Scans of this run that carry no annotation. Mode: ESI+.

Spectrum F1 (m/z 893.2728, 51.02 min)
strong (>30%): 875.8859 874.8315 854.9388 850.9752 834.7813 729.7607 728.6532 707.7339 706.8470 670.7894
medium (5-30%): 848.9834 833.7661 794.6157 227.2572

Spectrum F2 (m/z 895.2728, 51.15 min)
strong (>30%): 286.9902 283.0188
medium (5-30%): 842.8687 794.4800 793.4736 701.9672 653.5456 613.5571 557.9441 207.9971 184.0735 178.8117 113.8481 95.0856

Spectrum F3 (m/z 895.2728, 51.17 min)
strong (>30%): 793.5410 635.5588 613.6276
medium (5-30%): 882.2029 877.8350 876.9139 836.9100 835.1859 794.7700 653.5181 286.8991 283.0388
weak (<5%): 880.1235 710.7770

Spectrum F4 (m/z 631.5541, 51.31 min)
strong (>30%): 346.2808 345.2909
medium (5-30%): 613.6397 556.6094 347.2684 328.3305 290.2368 289.2145 272.2977 268.2260 267.2212 189.1022 163.0750 145.0181

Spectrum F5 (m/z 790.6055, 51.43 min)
strong (>30%): 732.5728 605.6223
medium (5-30%): 692.5294 649.5991 604.6537 603.6262 183.9964

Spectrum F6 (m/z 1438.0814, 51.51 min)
strong (>30%): 732.6094 706.5935
medium (5-30%): 915.6552 889.6803 746.6138 720.6168
weak (<5%): 1379.0623

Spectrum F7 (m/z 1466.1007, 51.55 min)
strong (>30%): 734.6025 733.6437 732.6789
medium (5-30%): 1407.0769 916.6942 748.6356 747.6622 746.6740

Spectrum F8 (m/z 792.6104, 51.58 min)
strong (>30%): 734.6044 733.5518
medium (5-30%): 774.6829 651.6097 609.5331 607.6644 183.9780

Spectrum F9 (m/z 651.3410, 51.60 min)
strong (>30%): 634.3544 321.9752 295.2209
medium (5-30%): 633.7172 341.2872 277.2303

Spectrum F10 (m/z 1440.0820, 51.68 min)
strong (>30%): 733.6193 732.6556 707.6086 706.6334
medium (5-30%): 1380.0715 916.6866 890.6705 747.6173 746.6263 734.6073 721.6211 720.6194 708.5994
weak (<5%): 915.7008

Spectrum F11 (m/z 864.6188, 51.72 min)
strong (>30%): 806.6240 679.5996
medium (5-30%): 846.7685 733.6260 653.6008 540.6260
weak (<5%): 763.6865

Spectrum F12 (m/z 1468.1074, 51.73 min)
strong (>30%): 184.0732
medium (5-30%): 186.0775 185.0768 124.9997

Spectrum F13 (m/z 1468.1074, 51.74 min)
strong (>30%): 735.6459 734.6626 733.6775
medium (5-30%): 1409.1664 918.7410 917.7183 749.6826 748.6733 747.6481 736.6449 732.6572

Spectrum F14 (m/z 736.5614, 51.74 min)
strong (>30%): 186.0777 185.0769 184.0732
medium (5-30%): 187.0812 124.9998

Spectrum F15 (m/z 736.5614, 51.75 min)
strong (>30%): 185.9745 184.9644 183.9556
medium (5-30%): 677.6380 187.0630

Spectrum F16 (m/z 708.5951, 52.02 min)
strong (>30%): 185.0769 184.0733
medium (5-30%): 186.0777

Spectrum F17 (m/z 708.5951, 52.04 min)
strong (>30%): 185.0023 184.0207
medium (5-30%): 185.9980

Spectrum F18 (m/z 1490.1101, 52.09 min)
strong (>30%): 758.6343 732.6518
medium (5-30%): 1431.0746 941.6621 772.6672 746.6524
weak (<5%): 915.7148

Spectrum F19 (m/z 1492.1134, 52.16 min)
strong (>30%): 760.6891 759.7072 758.7079 734.6703 733.6749 732.6863
medium (5-30%): 1433.2531 942.8650 774.7230 773.7014 772.7350 748.7917 747.6839 746.6462

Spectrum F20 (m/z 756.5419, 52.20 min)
strong (>30%): 697.5035 696.6254
medium (5-30%): 695.7995 573.5549 572.5731 183.9998
weak (<5%): 571.5695

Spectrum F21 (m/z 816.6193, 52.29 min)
strong (>30%): 757.5903 631.6854
medium (5-30%): 799.8168 758.6940 718.6003 633.6285 630.6713 629.6536 183.9944

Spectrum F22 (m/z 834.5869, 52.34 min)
strong (>30%): 183.9551
medium (5-30%): 747.5103 649.6011 185.9711 184.9418
weak (<5%): 627.6078

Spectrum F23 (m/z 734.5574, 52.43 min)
strong (>30%): 184.0372
medium (5-30%): 186.0377 185.0290

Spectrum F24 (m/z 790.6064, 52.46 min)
strong (>30%): 732.5989 605.5978 183.9913
medium (5-30%): 692.5195 649.5567 604.6379 603.5776 591.5815
weak (<5%): 524.3247

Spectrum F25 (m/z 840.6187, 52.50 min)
strong (>30%): 782.6490 655.6993
medium (5-30%): 654.7243 653.7031

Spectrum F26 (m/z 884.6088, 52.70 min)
strong (>30%): 824.5725 628.2877 502.3611
medium (5-30%): 866.7525 826.6209 825.6119 604.3600 602.2017 575.6730 504.4064 503.4443 478.4545 310.0738 184.0141

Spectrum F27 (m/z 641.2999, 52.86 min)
strong (>30%): 624.1909 339.9553 267.2256
medium (5-30%): 622.7736 249.2300

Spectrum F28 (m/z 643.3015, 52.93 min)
strong (>30%): 626.2402 267.2622
medium (5-30%): 342.0474 341.1043 340.0762 269.3280 268.2733

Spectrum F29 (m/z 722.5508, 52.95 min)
strong (>30%): 364.3203 359.2960 184.0667
medium (5-30%): 704.6262 598.6187 597.5993 362.3223 185.0488

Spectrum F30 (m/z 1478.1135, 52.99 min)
strong (>30%): 758.6412 720.6460
medium (5-30%): 1419.1254 941.7085 772.6450 734.6483
weak (<5%): 903.6853

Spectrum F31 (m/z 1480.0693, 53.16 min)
strong (>30%): 760.6204 759.6191 758.6223 722.5729 721.5762 720.6100
medium (5-30%): 1421.1293 942.7220 904.6984 774.7072 773.6035 735.7469 734.6412
weak (<5%): 943.6531

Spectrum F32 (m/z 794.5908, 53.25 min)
strong (>30%): 653.6135 183.9973
medium (5-30%): 712.5934 652.6591 651.5999 185.9758 185.0025

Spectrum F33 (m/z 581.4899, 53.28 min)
strong (>30%): 563.5244 279.2120
medium (5-30%): 564.5747 562.5904 525.2234 489.5133 469.4235 283.1645 267.1628 265.1472 201.0951 199.0348
weak (<5%): 261.2716 185.0592

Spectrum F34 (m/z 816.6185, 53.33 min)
strong (>30%): 184.0731
medium (5-30%): 718.4849 631.5594 605.5505

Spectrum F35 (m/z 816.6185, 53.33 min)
strong (>30%): 631.6567 605.6313
medium (5-30%): 758.7402 757.6214 718.5983 675.4232 630.6956 629.6346 617.7406 184.0381
weak (<5%): 799.7817 798.6761

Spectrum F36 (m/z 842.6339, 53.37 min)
strong (>30%): 784.6668 657.6488
medium (5-30%): 824.6747 783.5378 656.6691 655.6551 183.9801

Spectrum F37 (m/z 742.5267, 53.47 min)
strong (>30%): 184.0733
medium (5-30%): 601.5098 315.2801 314.2773 313.2737 146.9819

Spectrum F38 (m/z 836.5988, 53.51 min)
strong (>30%): 651.6100 184.0046
medium (5-30%): 184.9921
weak (<5%): 749.6346 186.1019

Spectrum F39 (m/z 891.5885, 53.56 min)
strong (>30%): 631.5837
medium (5-30%): 873.7341 833.6741 832.6585 809.7436 806.6670 709.5648 706.6325 607.3538 583.4729
weak (<5%): 831.7712

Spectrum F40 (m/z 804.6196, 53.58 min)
strong (>30%): 621.4847 605.5496 184.0732
medium (5-30%): 745.4778 599.5020 146.9818

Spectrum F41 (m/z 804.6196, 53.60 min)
strong (>30%): 746.6774 745.6017 605.6719
medium (5-30%): 744.7267 621.6092 184.0301

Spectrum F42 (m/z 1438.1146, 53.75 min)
strong (>30%): 746.6586 692.6752
medium (5-30%): 1379.1265 929.6888 760.6683 747.6321 706.6830 691.9486
weak (<5%): 690.6324

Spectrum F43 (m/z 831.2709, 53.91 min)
strong (>30%): 773.5416 772.5377 183.9757
medium (5-30%): 771.6124 649.6054 648.5668
weak (<5%): 789.3959 745.5040

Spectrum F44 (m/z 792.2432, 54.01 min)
strong (>30%): 651.6454 606.6218 184.0079
medium (5-30%): 650.6409 607.6137 605.6688 185.0073
weak (<5%): 551.3947

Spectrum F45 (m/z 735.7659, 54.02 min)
strong (>30%): 368.3885 184.0732
medium (5-30%): 186.0776 185.0769

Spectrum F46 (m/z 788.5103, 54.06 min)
strong (>30%): 647.5009 184.0733 164.0084
medium (5-30%): 788.5190 745.4785 625.5190 603.5347 339.2894 186.0777 185.0770 120.9661

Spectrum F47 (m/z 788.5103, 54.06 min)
strong (>30%): 745.5519 647.5850
medium (5-30%): 729.5976 665.6240 603.6407 186.0037 185.0174 184.0029

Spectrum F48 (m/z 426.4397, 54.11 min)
strong (>30%): 408.4843 296.3431
medium (5-30%): 384.2399 268.3017 198.2543 170.1927
weak (<5%): 259.2727

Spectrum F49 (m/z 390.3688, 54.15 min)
strong (>30%): 390.3706 292.2998
medium (5-30%): 330.9602

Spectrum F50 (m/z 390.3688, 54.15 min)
strong (>30%): 390.3699 292.2480
medium (5-30%): 373.3606 372.3393
weak (<5%): 293.2124

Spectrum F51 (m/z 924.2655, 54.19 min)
strong (>30%): 359.0286 355.0697 341.0175 285.0098 281.0511
medium (5-30%): 429.0888 299.0615 286.9901 266.9991 225.0430 223.0638 221.0844 149.0447
weak (<5%): 415.0368

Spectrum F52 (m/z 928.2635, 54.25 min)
strong (>30%): 358.0680 357.0678 356.0697 355.0700 343.0169 341.0164 283.0479
medium (5-30%): 361.0271 360.0328 359.0710 342.0185 281.0516 266.9964 223.0650

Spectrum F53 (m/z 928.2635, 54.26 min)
strong (>30%): 893.3096 431.1503
medium (5-30%): 892.5023 447.1921 433.1606 432.1558 430.1957 429.1697 373.2122 358.1024 357.1223 356.1150 355.1003 343.0962

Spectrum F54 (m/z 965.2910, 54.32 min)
strong (>30%): 947.9255 946.7913 938.6301 937.8858 883.7929 806.6063 788.6244 705.6904 704.5977 648.7091 631.8181 630.7197 606.4349 536.3490

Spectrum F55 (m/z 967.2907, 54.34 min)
strong (>30%): 773.7214 772.7693
medium (5-30%): 949.7873 948.7606 908.1440 879.7771 821.7602 792.1815 784.6829 780.7131 637.5311 631.8972 486.3719
weak (<5%): 895.1222

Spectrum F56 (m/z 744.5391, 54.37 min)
strong (>30%): 603.5881 184.0097
medium (5-30%): 684.5500 602.6024 601.6329 184.9686

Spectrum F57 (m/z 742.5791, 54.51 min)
strong (>30%): 601.6520
medium (5-30%): 683.5992 682.6189 184.0699

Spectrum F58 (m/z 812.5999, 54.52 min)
strong (>30%): 184.0733
medium (5-30%): 207.9981 186.0778 185.0769

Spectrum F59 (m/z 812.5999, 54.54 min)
strong (>30%): 627.5685 183.9971
medium (5-30%): 753.5824 725.5829 714.6825 605.6047 207.9106 186.0451 184.9782

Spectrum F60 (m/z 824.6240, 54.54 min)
strong (>30%): 766.7289 639.6622 625.6379 184.0688
medium (5-30%): 806.7223 765.6354 742.6867 726.7909 723.7043 185.0213
weak (<5%): 764.7374 641.5566

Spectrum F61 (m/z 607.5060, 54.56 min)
strong (>30%): 279.2083
medium (5-30%): 589.5958 551.3607 309.2375 267.1916 266.1934 265.2935

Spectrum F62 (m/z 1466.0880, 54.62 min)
strong (>30%): 918.7408 917.7186 748.7321 747.6285 746.6173 735.6237 734.6196 732.6166 731.6534 719.6248
medium (5-30%): 1407.0032 761.6204 720.6420 718.6519

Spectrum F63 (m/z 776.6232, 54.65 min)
strong (>30%): 184.0732
medium (5-30%): 186.0777 185.0768

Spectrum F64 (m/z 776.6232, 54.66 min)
strong (>30%): 591.5999 577.5832
medium (5-30%): 635.5875 607.5856 183.9896
weak (<5%): 718.6737

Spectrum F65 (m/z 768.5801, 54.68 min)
strong (>30%): 183.9877
medium (5-30%): 709.5298 708.5555 527.3669 184.9666

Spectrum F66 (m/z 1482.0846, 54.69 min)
strong (>30%): 767.6880 766.7114 749.5691 748.7618 747.7018 736.7649 735.7206 717.5833 716.6764
medium (5-30%): 793.7249 765.7488 764.6565 746.7597 737.6757

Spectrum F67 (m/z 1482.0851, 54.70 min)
strong (>30%): 766.6102 748.6595 747.6042 746.6841 736.6440 735.6536 734.7399 716.6281
medium (5-30%): 1423.1848 792.7943 780.6383 749.8802 745.9343 730.6449

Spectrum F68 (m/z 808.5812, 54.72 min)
strong (>30%): 748.5373 183.9922
medium (5-30%): 749.5678 646.6808 628.6426 624.5881
weak (<5%): 750.5807 747.6032

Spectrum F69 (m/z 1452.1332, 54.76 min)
strong (>30%): 734.6555 718.7170
medium (5-30%): 1393.1373 917.7406 748.6875 735.6617 732.7438 719.6653 717.9419

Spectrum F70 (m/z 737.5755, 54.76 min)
strong (>30%): 185.0769 184.0733
medium (5-30%): 186.0777 124.9998

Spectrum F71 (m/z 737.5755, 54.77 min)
strong (>30%): 184.9876 183.9750
medium (5-30%): 185.9989

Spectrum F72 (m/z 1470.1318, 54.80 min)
strong (>30%): 736.6545 735.6896 734.7441
medium (5-30%): 1411.2032 918.7620 750.6833 749.6957 748.7065
weak (<5%): 919.7853

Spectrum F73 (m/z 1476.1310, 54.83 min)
strong (>30%): 743.6693 742.6879 735.6553 734.6691
medium (5-30%): 1418.1429 926.6992 918.7125 917.7332 757.6727 756.6667 749.6772 748.6722
weak (<5%): 925.7275

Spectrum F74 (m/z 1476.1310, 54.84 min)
strong (>30%): 742.6682 734.6722
medium (5-30%): 1417.1442 925.6700 917.7122 756.6787 748.6838

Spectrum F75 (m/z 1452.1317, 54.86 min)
strong (>30%): 735.6104 734.6497 719.6235 718.6589
medium (5-30%): 1393.9828 918.6613 917.6267 749.6403 748.6047 736.5993 733.6724 732.6529 720.6012

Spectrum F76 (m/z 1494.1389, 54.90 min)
strong (>30%): 761.6910 760.7445 735.6952 734.7521
medium (5-30%): 1436.1791 943.7324 917.7117 775.7285 774.7313 749.7557 748.7365
weak (<5%): 1435.1364

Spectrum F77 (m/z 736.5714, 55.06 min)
strong (>30%): 184.0731
medium (5-30%): 186.0775 185.0768

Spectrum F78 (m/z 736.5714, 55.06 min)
strong (>30%): 185.0298 184.0295
medium (5-30%): 186.0163
weak (<5%): 378.4000

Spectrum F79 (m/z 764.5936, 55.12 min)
strong (>30%): 186.0778 185.0770 184.0733
medium (5-30%): 187.0812

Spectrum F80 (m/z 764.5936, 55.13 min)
strong (>30%): 185.9802 184.9781 183.9709
medium (5-30%): 705.4744 186.9650

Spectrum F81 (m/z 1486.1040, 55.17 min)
strong (>30%): 782.7195 768.6072 744.7213 742.6689 732.5825 725.9313 718.7905
medium (5-30%): 1245.8585 902.9181 892.8322 770.8524 726.6021 723.4702 706.4869

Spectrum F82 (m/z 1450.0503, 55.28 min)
strong (>30%): 726.5648 725.5663 724.5336 364.1915
medium (5-30%): 948.7896 947.8311 946.8378 585.6078 584.6233 583.5872 365.2434 362.2366 361.2697
weak (<5%): 690.5957

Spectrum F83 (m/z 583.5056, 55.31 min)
strong (>30%): 279.2172
medium (5-30%): 565.5393 547.5049 509.5381 491.4733 287.2323 285.1925 277.2146 269.1765 267.1916 261.2885 203.0913 201.1373
weak (<5%): 134.9573

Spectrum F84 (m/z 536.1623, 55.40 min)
strong (>30%): 415.0369 299.0615 281.0511 149.0449
medium (5-30%): 359.0287 344.9763 341.0178 326.9658 223.0639 221.0845 147.0657
weak (<5%): 167.0556

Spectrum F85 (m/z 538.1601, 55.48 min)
strong (>30%): 417.0345 301.0590 299.0613 283.0484 282.0515 281.0511 149.0448
medium (5-30%): 346.9738 343.0153 328.9634 300.0621 221.0844 151.0415 147.0656

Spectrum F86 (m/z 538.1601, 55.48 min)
strong (>30%): 521.1479 505.1362
medium (5-30%): 520.2750 283.0343 282.0261 281.0221

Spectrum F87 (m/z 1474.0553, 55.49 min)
strong (>30%): 751.7709 750.7899 744.8289 724.5868 387.3719 364.3251
medium (5-30%): 973.9760 947.9263 742.7878 725.4457 707.7411 609.5909 584.8444 390.3080

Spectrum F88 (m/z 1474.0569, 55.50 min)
strong (>30%): 750.6039 724.7211
medium (5-30%): 972.9430 947.0038 742.7900 724.0569 706.7676 609.5923 387.4231 364.2800
weak (<5%): 782.7404 583.6913 390.3734 386.8063

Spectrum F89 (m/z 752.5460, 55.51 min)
strong (>30%): 734.6351 391.3069 389.3148 388.3105 366.2753 365.2672 364.2886
medium (5-30%): 733.8391 693.5558 392.2936 390.3145 387.3255 363.3752 362.3123

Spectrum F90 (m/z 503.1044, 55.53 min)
strong (>30%): 415.0368 344.9763 326.9656 299.0615 281.0511 149.0448 147.0656
medium (5-30%): 359.0285 341.0177 239.0951 221.0844 167.0554

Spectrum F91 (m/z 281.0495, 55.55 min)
strong (>30%): 264.1720 263.2180 246.1525 245.2667
medium (5-30%): 267.1744 264.9399 239.1219 210.2135 196.1277 179.1683 151.0531 149.0564 137.0054 135.1451

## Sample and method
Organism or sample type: Homo sapiens
Acquired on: LTQ Orbitrap Velos
This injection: method: lipidomics, positive mode; time: 3 hours; material: Calu-3 2B4 cells; treatment: mock infection
Dataset: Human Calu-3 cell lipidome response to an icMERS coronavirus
